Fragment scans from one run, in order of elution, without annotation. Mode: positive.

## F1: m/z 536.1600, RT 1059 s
(100.112, 29)
(147.065, 56)
(149.044, 701)
(167.054, 152)
(173.079, 22)
(184.072, 39)
(221.083, 119)
(223.062, 97)
(225.041, 111)
(239.093, 75)
(281.050, 795)
(283.029, 34)
(299.060, 999)
(326.964, 103)
(341.016, 81)
(344.974, 370)
(359.026, 102)
(415.034, 134)

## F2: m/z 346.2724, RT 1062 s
(135.045, 174)
(161.201, 192)
(163.127, 204)
(169.005, 128)
(173.168, 209)
(175.157, 242)
(189.126, 138)
(201.176, 169)
(215.144, 189)
(227.153, 154)
(237.130, 127)
(247.185, 154)
(269.184, 206)
(283.247, 369)
(301.120, 483)
(311.185, 218)
(328.218, 457)
(329.226, 999)

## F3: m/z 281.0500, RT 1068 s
(95.090, 29)
(125.122, 33)
(151.175, 38)
(161.081, 29)
(169.074, 36)
(185.200, 38)
(221.148, 627)
(221.988, 33)
(223.229, 67)
(225.210, 46)
(235.274, 106)
(237.219, 55)
(239.269, 61)
(245.281, 262)
(253.179, 38)
(262.259, 37)
(263.242, 999)
(264.300, 338)

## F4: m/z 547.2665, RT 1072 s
(293.205, 143)
(340.409, 83)
(353.151, 58)
(362.352, 139)
(417.357, 63)
(442.273, 125)
(445.320, 57)
(446.376, 50)
(466.517, 101)
(487.309, 144)
(489.420, 102)
(491.071, 244)
(502.355, 91)
(503.423, 76)
(511.459, 117)
(528.421, 140)
(529.365, 999)
(530.447, 375)

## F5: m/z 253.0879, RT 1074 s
(115.154, 52)
(125.141, 47)
(151.112, 59)
(168.953, 70)
(177.051, 41)
(179.189, 59)
(181.234, 54)
(183.195, 37)
(189.203, 105)
(192.966, 118)
(195.010, 569)
(197.097, 51)
(207.240, 185)
(209.162, 36)
(211.034, 883)
(217.126, 366)
(235.177, 999)
(236.041, 74)

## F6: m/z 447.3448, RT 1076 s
(99.104, 123)
(141.032, 621)
(149.118, 83)
(166.978, 51)
(289.059, 883)
(307.164, 290)
(343.117, 43)
(375.380, 33)
(384.258, 34)
(387.254, 64)
(391.202, 106)
(402.275, 96)
(404.022, 34)
(412.240, 43)
(428.698, 40)
(429.332, 277)
(430.478, 173)
(431.111, 999)

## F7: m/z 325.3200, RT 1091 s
(109.128, 70)
(123.139, 135)
(141.162, 61)
(149.169, 58)
(165.208, 56)
(167.082, 65)
(208.934, 73)
(243.240, 74)
(263.188, 56)
(265.137, 140)
(267.301, 70)
(279.191, 283)
(280.230, 438)
(281.096, 69)
(289.255, 243)
(293.294, 98)
(307.200, 999)
(308.241, 266)

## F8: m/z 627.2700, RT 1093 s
(195.097, 31)
(269.252, 63)
(341.342, 999)
(343.314, 34)
(365.257, 32)
(442.413, 51)
(465.163, 233)
(545.460, 28)
(563.774, 35)
(564.449, 61)
(567.376, 34)
(569.372, 128)
(581.663, 48)
(583.478, 64)
(591.327, 33)
(608.570, 53)
(609.430, 122)
(610.330, 49)

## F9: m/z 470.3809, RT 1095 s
(123.129, 103)
(144.980, 188)
(249.290, 240)
(267.252, 361)
(273.267, 165)
(291.268, 131)
(309.377, 72)
(389.319, 111)
(393.315, 144)
(399.138, 110)
(407.221, 617)
(410.286, 153)
(411.263, 596)
(425.278, 999)
(435.232, 95)
(452.294, 515)
(453.293, 187)
(462.007, 74)

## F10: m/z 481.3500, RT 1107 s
(104.107, 277)
(105.110, 55)
(124.999, 30)
(181.025, 66)
(182.028, 13)
(184.072, 95)
(185.076, 21)
(240.098, 94)
(241.102, 36)
(425.109, 6)
(481.345, 999)

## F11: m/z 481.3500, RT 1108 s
(104.109, 184)
(105.125, 48)
(125.030, 38)
(167.979, 49)
(180.997, 124)
(184.147, 37)
(240.069, 131)
(240.994, 85)
(273.077, 72)
(274.038, 55)
(275.020, 82)
(340.275, 222)
(418.317, 101)
(421.299, 346)
(425.120, 105)
(436.427, 78)
(463.325, 999)
(464.324, 72)

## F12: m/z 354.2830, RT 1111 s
(103.029, 999)
(163.108, 22)
(175.035, 793)
(267.113, 20)
(309.288, 36)
(336.300, 109)
(337.214, 430)

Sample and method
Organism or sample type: Mus musculus
Instrument: LTQ Orbitrap Velos
Study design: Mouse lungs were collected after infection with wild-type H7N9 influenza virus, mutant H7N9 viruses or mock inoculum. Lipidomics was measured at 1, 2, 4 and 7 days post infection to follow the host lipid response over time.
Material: lung
Time: 7 days
Method: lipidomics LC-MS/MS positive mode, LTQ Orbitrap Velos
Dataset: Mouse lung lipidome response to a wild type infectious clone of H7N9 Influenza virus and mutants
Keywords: omics, lipidomics, H7N9
Repository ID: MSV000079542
